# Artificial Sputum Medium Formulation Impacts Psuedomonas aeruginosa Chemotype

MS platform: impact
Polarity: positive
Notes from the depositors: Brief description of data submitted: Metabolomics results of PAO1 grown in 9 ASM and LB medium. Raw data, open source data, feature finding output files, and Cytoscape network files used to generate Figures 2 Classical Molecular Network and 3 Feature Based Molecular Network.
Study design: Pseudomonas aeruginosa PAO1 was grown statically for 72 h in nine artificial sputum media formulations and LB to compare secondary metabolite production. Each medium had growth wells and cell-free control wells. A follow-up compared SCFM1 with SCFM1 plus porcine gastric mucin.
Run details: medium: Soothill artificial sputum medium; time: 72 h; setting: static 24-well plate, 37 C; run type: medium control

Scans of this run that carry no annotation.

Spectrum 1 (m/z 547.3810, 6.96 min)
547.3812;100
184.0727;26
104.1070;6
185.0774;1
258.1094;1
124.9996;1
86.0976;1

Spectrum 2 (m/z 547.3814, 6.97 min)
547.3817;100
184.0725;46
104.1070;12
530.3615;3
125.0001;3
185.0749;2
86.0976;2

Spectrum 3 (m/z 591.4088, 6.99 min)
591.4080;100
184.0729;38
185.0752;2
589.4522;1
86.0961;1

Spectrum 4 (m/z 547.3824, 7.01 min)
547.3819;100
184.0730;18
104.1076;4
185.0779;1
124.9991;1

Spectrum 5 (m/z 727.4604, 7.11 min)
727.4602;100
184.0729;6
666.4852;2
543.4970;1
542.4923;1
146.9835;1
185.0764;1
425.3239;1
725.5707;1
220.0339;1

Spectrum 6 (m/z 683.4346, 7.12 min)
683.4333;100
184.0730;18
185.0757;1
608.3987;1
371.2771;1

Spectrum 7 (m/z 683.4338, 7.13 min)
683.4335;100
184.0726;20
371.2770;1
608.3922;1
124.9996;1

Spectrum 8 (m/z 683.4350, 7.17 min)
683.4347;100
184.0728;28
185.0771;1
608.3903;1

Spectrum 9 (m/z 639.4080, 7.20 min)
184.0722;100
639.4074;64
185.0759;6

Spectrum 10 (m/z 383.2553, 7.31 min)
184.0728;100
86.0973;22
124.9999;16
163.0143;10
245.0329;10
227.0236;6
185.0761;6
158.9950;5
116.0705;4
170.9940;4
227.0601;3
104.1052;3

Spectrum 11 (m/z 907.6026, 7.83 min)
184.0728;100
907.6034;31
185.0757;5
604.5375;4
603.5347;4

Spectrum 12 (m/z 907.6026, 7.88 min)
184.0727;100
907.6014;37
185.0772;6
603.5340;5
604.5389;4
848.5311;4

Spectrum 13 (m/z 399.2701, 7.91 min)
399.2730;100
136.0620;41
184.0742;36
337.2069;16
319.1943;15
137.0441;7
69.0699;6
99.0784;5
130.0636;5
99.1241;5
85.0996;5
119.9566;5
268.1924;5
110.9756;4
222.0346;4
182.0464;4
225.1609;4
201.1692;4
248.2439;4
260.1681;4
285.1300;4
295.1917;4

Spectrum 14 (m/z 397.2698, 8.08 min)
184.0728;100
378.2049;12
124.9985;12
319.1940;7
185.0750;7
201.0186;6
154.0932;6
379.3112;6
86.0973;5
70.0664;5
344.2073;5
321.1446;5
136.9348;5
158.9977;5
212.1009;5
288.2060;5
178.0707;4
68.0494;4
379.2297;4
125.0989;4
377.1963;4
110.1050;4

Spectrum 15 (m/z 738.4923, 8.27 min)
184.0725;100
599.5027;23
600.5064;8
164.0090;7
704.4866;7
689.4656;6
185.0776;6
313.2738;5
661.4682;4
601.5226;4
738.4930;3

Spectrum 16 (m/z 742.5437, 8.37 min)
742.5470;100
184.0723;87
104.0709;41
603.5340;38
599.5023;24
601.5151;21
600.5065;16
604.5381;15
313.2749;12
602.5227;9
185.0759;5
164.0092;5
239.2377;5
109.1015;4
258.1697;4
314.2770;4
740.5216;4
124.9998;4
203.1792;3
81.0694;3
263.2360;3
577.5220;3

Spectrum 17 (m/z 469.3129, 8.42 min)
469.3128;100
184.0722;20
240.1571;2
109.0998;2
93.0725;2
159.0203;1
373.1427;1
466.1201;1
134.1089;1
378.2072;1
69.0696;1
267.1824;1
467.5039;1
361.2363;1
151.1446;1
466.4162;1
154.1223;1
155.1423;1
253.1641;1
185.0687;1
282.2791;1
147.1037;1

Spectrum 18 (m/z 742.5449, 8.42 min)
742.5460;100
184.0726;66
104.0706;37
603.5338;31
599.5020;25
601.5166;19
600.5093;14
604.5370;11
313.2719;6
602.5225;5
185.0771;4
258.1696;4
164.0064;4
154.1223;4
203.1785;4
314.2751;3
86.0975;3
95.0855;3
109.1017;3
724.5344;3
740.5320;3
123.1164;2

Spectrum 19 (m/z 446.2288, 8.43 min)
446.2293;100
335.1134;49
171.1372;19
334.1037;18
307.0807;13
336.1160;9
184.0728;8
308.1004;7
86.0981;6
172.1414;3
294.0884;2
418.1973;2
83.0854;2
124.9988;1

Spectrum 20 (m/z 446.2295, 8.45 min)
446.2306;100
335.1116;31
307.0838;11
171.1382;7
334.1027;6
184.0714;5
336.1173;5
320.0883;3
308.1014;2
418.2006;2
294.0875;2
95.0875;1
367.1079;1
321.0949;1
368.1044;1
125.0001;1
163.0266;1

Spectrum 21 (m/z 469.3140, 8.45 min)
469.3129;100
184.0727;17
185.0735;3
368.2436;2
86.0945;2
467.5002;2
136.0722;1
98.0580;1
146.1050;1
211.2213;1
378.2066;1
258.2036;1
325.2012;1
202.0656;1
166.1329;1
387.8895;1
211.0958;1
181.0842;1
95.0861;1
258.1634;1
164.9174;1
237.0983;1

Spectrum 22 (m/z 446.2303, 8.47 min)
446.2299;100
335.1121;36
307.0826;11
334.1054;9
336.1143;8
171.1396;4
308.1037;4
320.0895;4
184.0741;3
418.1997;2
321.0922;2
367.0980;1
309.1057;1

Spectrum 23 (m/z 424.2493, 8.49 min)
378.2067;100
211.0992;51
379.2073;30
267.0880;15
184.0728;13
212.0994;7
377.2913;6
159.0221;5
239.0901;5
185.0764;5
380.2132;4
137.0971;3
301.1432;3
170.0990;3
171.1060;3

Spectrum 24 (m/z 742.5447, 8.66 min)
742.5454;100
184.0727;79
104.0703;50
603.5352;36
599.5047;30
601.5180;20
313.2753;16
600.5068;16
604.5366;14
602.5207;8
258.1698;5
164.0084;5
724.5370;5
239.2374;5
314.2766;5
203.1777;4
109.1011;3
740.5237;3
341.3086;3
111.1171;3
135.1186;3
95.0860;3

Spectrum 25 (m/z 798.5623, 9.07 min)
184.0726;100
798.5620;31
615.4950;23
739.4890;20
740.4911;11
616.5007;9
146.9821;7
185.0757;5
86.0972;4

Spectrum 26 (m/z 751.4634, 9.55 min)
184.0729;100
593.3308;50
146.9819;28
609.3232;25
421.2191;25
393.2258;25
309.1312;20
452.2396;15
549.3050;14
240.0597;14
368.1441;12
610.3304;12
437.2156;12
571.4722;12
549.4849;12
195.1000;11
521.3084;11
695.4675;11
265.1425;11
185.0759;10
565.3387;10
493.2436;9

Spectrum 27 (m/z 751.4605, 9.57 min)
184.0727;100
593.3293;44
421.2195;36
609.3237;33
146.9817;31
695.4662;23
493.2418;18
240.0583;16
393.2240;16
571.4683;16
452.2370;14
368.1440;14
181.0478;14
265.1400;12
549.3043;12
309.1294;12
594.3317;11
437.2169;10
549.4919;10
610.3249;9
405.2306;9
521.3109;9

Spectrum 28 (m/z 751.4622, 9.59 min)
184.0725;100
146.9812;34
593.3308;21
421.2167;16
609.3257;16
695.4634;15
181.0469;13
381.1516;13
571.4709;11
393.2226;9
309.1331;8
521.3089;8
696.4651;8
368.1433;7
594.3397;7
377.2257;7
549.4944;7
422.2248;7
572.4818;6
437.2164;6
610.3290;5
186.0813;5

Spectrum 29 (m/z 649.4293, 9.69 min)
184.0732;100
649.4278;71
647.4328;30
525.8954;15
185.0768;10
195.0997;6
265.1038;6
477.3239;6
590.4030;6
105.0726;5
543.8970;5
223.0945;4
137.0585;4
526.8959;4
568.4236;4
67.0555;4
366.0877;4
587.4279;4
421.2223;4
98.0579;4
591.4088;4
461.3200;3

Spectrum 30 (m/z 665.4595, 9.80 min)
665.4598;100
663.3374;49
663.4472;21
505.3529;10
409.2228;9
477.3551;7
211.0945;5
184.0752;5
264.2679;4
478.3605;3
320.2549;3
334.1076;3
533.3804;3
410.2267;3
109.1014;2
122.0820;2
195.1009;2
197.0754;2
489.3571;2
183.0981;2
350.0988;2
483.3257;2

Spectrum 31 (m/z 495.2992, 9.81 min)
495.2998;100
109.1022;3
96.0464;3
184.0725;3
79.0532;2
156.1008;2
228.0928;2
121.0611;2
228.1568;2
441.2199;2
115.0744;2
127.0753;2
207.1414;2
242.1130;2
437.2567;2
383.3115;2
413.2679;2
148.0755;2
469.4138;2
493.1743;2
81.0689;2
179.1040;1

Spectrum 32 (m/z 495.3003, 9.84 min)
495.3009;100
123.0815;3
197.0773;3
184.0737;3
441.2118;3
364.1710;3
308.1118;2
247.2008;2
459.2264;2
493.3692;2
138.1368;2
493.2557;2
86.0956;2
238.2514;2
392.3142;2
449.3848;2
136.1111;2
239.0880;2
446.3765;2
248.1324;2
382.3012;2
479.4402;2

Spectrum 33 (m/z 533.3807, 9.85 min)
495.3007;100
533.3812;62
361.1920;32
496.3029;27
417.2598;23
363.1723;19
531.2580;18
195.1014;11
229.1429;9
157.0859;6
418.2604;6
473.3262;6
419.2298;6
339.2834;6
362.1997;5
251.0417;5
305.1321;5
81.0688;5
307.1087;5
184.0720;4
420.2382;4
255.1222;4

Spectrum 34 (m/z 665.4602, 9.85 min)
663.3386;100
663.4475;45
665.4587;42
184.0738;10
283.2614;8
264.2702;6
252.2685;6
111.1185;5
440.3354;5
171.1014;5
67.0543;5
215.0946;5
467.3625;5
506.3673;5
495.2702;4
328.2311;4
663.2848;4
335.1164;4
505.3477;4
411.3236;4
663.5508;4
268.1672;4

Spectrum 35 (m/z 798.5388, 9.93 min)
184.0730;100
640.4055;57
656.3974;45
798.5362;36
496.2932;35
641.4091;32
657.4056;30
796.5557;28
737.4721;24
240.1607;24
468.2946;24
738.4750;18
613.4819;17
222.1482;17
580.3862;15
129.0779;14
540.3177;14
527.3084;12
497.2927;12
614.4872;11
611.4046;11
142.0859;11

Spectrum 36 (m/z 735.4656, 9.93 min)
184.0725;100
577.3330;32
185.0741;28
164.0096;22
593.3306;16
733.5468;16
695.4651;15
265.1406;14
377.2276;14
578.3435;13
597.4902;13
733.4786;13
405.2274;12
421.2155;11
408.2521;10
181.0466;10
324.1540;10
549.3418;9
240.0610;9
120.9648;9
477.2480;8
533.3064;8

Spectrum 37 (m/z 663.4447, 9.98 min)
663.4452;100
661.4677;21
407.2064;8
505.3498;7
489.3558;7
326.3408;6
475.3425;4
184.0722;4
385.2210;3
491.3369;3
181.0843;3
506.3523;2
453.3566;2
211.0952;2
476.3439;2
492.3400;2
483.3713;1
405.2277;1
125.0971;1
138.0638;1
255.1221;1
490.3583;1

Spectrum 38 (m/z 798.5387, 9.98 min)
184.0721;100
640.4045;58
798.5394;45
656.4001;42
496.2880;27
657.4053;23
641.4084;22
580.3871;21
240.1589;20
796.5546;20
668.4401;17
399.2378;16
613.4799;16
737.4715;14
540.3207;13
581.3978;11
684.4301;10
738.4775;10
611.4133;10
642.4172;10
669.4468;10
222.1473;9

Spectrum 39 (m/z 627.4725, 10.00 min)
308.2577;100
377.2801;51
627.4749;36
309.2616;23
526.8955;11
233.1892;11
525.8940;10
378.2807;10
102.0541;9
543.9074;4
234.1936;4
196.1346;3

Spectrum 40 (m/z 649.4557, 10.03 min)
649.4552;100
184.0728;8
647.4532;5
330.2400;4
525.8974;3
647.3441;3
526.8975;2
543.9138;2
647.4990;1
475.3385;1
527.9026;1
391.2503;1
490.3621;1
544.9043;1
163.0769;1
524.9073;1
331.2449;1
264.2691;1
243.1504;1
429.2509;1
124.9990;1
489.3611;1

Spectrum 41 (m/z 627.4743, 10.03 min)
308.2582;100
377.2805;37
627.4737;37
309.2623;30
525.8961;24
233.1902;14
378.2825;11
526.8987;7
543.9093;6
102.0556;6
527.8945;5
528.9012;4
211.0941;3
544.9105;3
344.1145;3

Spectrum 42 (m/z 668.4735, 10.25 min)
668.4739;100
666.4914;15
184.0968;9
240.1612;7
467.3739;6
166.1214;6
166.0877;5
650.4700;5
468.3762;4
582.4359;4
186.1500;3
589.4301;3
412.2355;3
154.1217;3
197.0739;3
430.2448;3
313.2709;3
229.1437;2
241.1591;2
122.0823;2
227.1308;2
338.2003;2

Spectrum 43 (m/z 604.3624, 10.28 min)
602.4409;100
604.3619;79
525.8962;27
225.0752;16
543.9116;13
322.1049;12
490.3179;12
350.1015;8
545.3797;7
493.2713;7
491.3201;7
130.1591;7
227.0885;6
179.0687;6
298.1099;5
184.0728;5
544.9128;5
546.3827;5
228.1934;5
356.9275;4
457.3482;4
300.1250;4

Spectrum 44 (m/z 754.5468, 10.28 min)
184.0730;100
754.5443;43
116.0703;19
270.1724;3

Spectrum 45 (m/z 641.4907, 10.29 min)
233.1886;100
102.0548;58
641.4913;32
234.1923;30
391.2957;21
392.3028;8
639.4755;7
334.2409;7
335.2418;5
363.2361;5
264.1192;4
121.0645;4
393.3093;4
110.1050;4
109.0684;3
242.1132;3
349.2322;3
369.2343;3
501.4662;3
491.2873;3
109.1046;3
168.0785;3

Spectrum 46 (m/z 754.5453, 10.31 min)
184.0724;100
754.5446;43
116.0704;16

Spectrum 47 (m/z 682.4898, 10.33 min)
682.4893;100
467.3766;9
240.1601;5
426.2540;5
124.0768;4
198.1123;4
155.1067;4
596.4546;3
229.1450;3
680.4726;3
664.4764;3
444.2535;3
126.0922;2
589.4420;2
634.4714;2
341.1993;2
407.2425;2
151.1523;2
109.1027;2
112.0770;2
255.1623;2
510.3756;2

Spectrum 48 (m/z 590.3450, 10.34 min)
312.1238;100
334.1049;98
313.1244;18
335.1090;18
175.0634;15
590.3480;14
264.2684;10
529.8912;10
284.0926;9
310.3113;9
588.5460;8
300.9110;7
363.1717;6
355.9303;6
309.3273;5
288.1992;5
588.5103;5
287.1808;5
327.3376;4
530.8820;4
284.0332;4
153.0940;4

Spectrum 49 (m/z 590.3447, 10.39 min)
312.1224;100
590.3472;37
313.1272;22
334.1055;12
310.3147;12
264.2651;7
529.8917;7
335.1109;5
532.3287;5
322.1060;4
588.3978;4
284.0919;4
312.7418;4
548.3426;4
333.0946;3
270.2045;3
118.0829;3

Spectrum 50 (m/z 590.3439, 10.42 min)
312.1227;100
590.3447;30
313.1255;19
334.1062;17
475.3030;5
114.0903;5
310.3090;5
364.1802;5
588.5001;4
419.2419;4
343.9291;4
361.9404;4
394.2101;4
314.2349;3
116.1051;3
170.1297;3
251.0559;3
314.1219;3
528.8903;3

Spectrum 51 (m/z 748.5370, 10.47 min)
748.5377;100
240.1613;8
576.4313;6
111.1162;4
491.3748;4
675.4963;3
195.1008;3
337.2715;3
486.3106;3
229.1427;3
577.4348;3
595.4574;3
166.1188;3
137.1138;2
451.2676;2
709.3628;2
502.3859;2
184.1344;2
109.1027;2
184.0721;2
492.3752;2
734.5181;2

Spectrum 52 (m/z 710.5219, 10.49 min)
710.5190;100
240.1592;10
166.1223;7
708.5094;6
86.0610;5
453.3580;5
152.1080;4
222.1496;4
226.1441;4
538.4186;3
692.5105;3
109.1003;3
564.5052;3
637.4836;2
69.0568;2
95.0846;2
472.2844;2
624.4905;2
167.1259;2
636.4829;2
224.1673;2
468.3810;2

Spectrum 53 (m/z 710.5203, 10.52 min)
710.5201;100
240.1609;16
226.1413;11
222.1481;9
453.3599;8
692.5097;5
454.2849;5
208.1339;4
468.2889;4
369.2255;4
638.4965;4
570.4435;4
151.1525;3
153.1212;3
271.0834;3
472.2864;3
552.4271;3
398.2534;3
166.1257;3
482.3941;3
538.4048;3
227.1300;2

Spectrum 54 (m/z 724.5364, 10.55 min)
724.5347;100
722.5200;72
240.1601;19
685.4421;16
155.1078;7
440.2663;6
383.2432;6
132.0645;6
222.1468;5
570.4414;5
722.9969;5
450.2895;5
467.3708;5
686.4440;5
154.1198;5
650.5106;4
394.2559;4
651.5081;4
296.1873;4
97.0861;4
487.3035;4
532.4069;4

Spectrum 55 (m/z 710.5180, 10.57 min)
710.5181;100
226.1426;6
240.1596;6
454.2752;5
369.2263;4
152.1059;4
636.4892;3
208.1342;3
453.3528;2
692.5048;2
95.0874;2
166.1210;2
155.1051;2
222.1494;2
436.2677;2
570.4369;2
472.2923;2
467.3733;2
239.2408;2
637.4844;2
552.4219;1
241.1634;1

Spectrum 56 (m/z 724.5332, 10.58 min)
724.5343;100
722.5184;31
240.1591;11
486.3102;5
685.4334;5
86.0583;5
109.1044;4
467.3724;4
650.4883;4
222.1474;3
722.4611;3
468.2982;3
184.1304;3
155.1049;3
154.1219;3
706.5320;3
314.1943;2
126.0893;2
450.2779;2
440.2630;2
638.5031;2
608.3912;2

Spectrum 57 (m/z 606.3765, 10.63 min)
606.3752;100
525.8945;27
526.8920;18
527.8952;10
523.9011;7
543.9023;6
122.0839;5
604.4087;4
583.4598;4
322.1054;3
97.0999;3
323.2238;2
433.2323;2
498.8707;2
544.8936;2
354.2984;2
562.9346;2
589.5261;2
561.9196;2
247.1659;2
363.2198;2
130.1567;2

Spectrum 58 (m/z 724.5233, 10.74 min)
724.5281;100
240.1539;12
222.1454;11
468.3691;8
412.2658;8
571.4310;6
467.3751;6
487.3038;6
155.1244;6
138.1295;5
210.1470;5
224.1501;5
401.2714;5
467.3495;5
468.3267;5
469.2975;5
167.1207;5
650.4884;4

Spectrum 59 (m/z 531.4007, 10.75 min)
104.9995;100
345.2088;31
273.1873;14
58.9964;8
106.0019;8
125.0054;8
77.0064;6
73.0280;5
97.1034;5
124.0148;5
346.2036;4
71.0855;4
195.0314;4
123.0081;4
274.1878;4
292.2007;4

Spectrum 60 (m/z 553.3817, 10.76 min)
313.1750;100
553.3843;42
314.1822;20
263.1938;9
313.2314;6
315.1814;6
264.1981;5

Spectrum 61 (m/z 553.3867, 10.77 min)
313.1794;100
553.3849;59
314.1827;17
315.1733;6
263.2006;6

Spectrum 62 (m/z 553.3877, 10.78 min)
313.1787;100
553.3855;68
314.1832;18
315.1803;6
263.1953;5

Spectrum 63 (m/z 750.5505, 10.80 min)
750.5477;100
468.2967;5
109.1028;4
412.2642;4
733.5394;4
493.3922;3
748.5573;3
486.3033;3
578.4360;3
732.5405;3
81.0686;3
714.5375;3
451.1343;2
155.1073;2
665.5179;2
395.2533;2
560.4360;2
373.2430;2
222.1448;2
258.1708;2
612.3799;2
203.1813;2
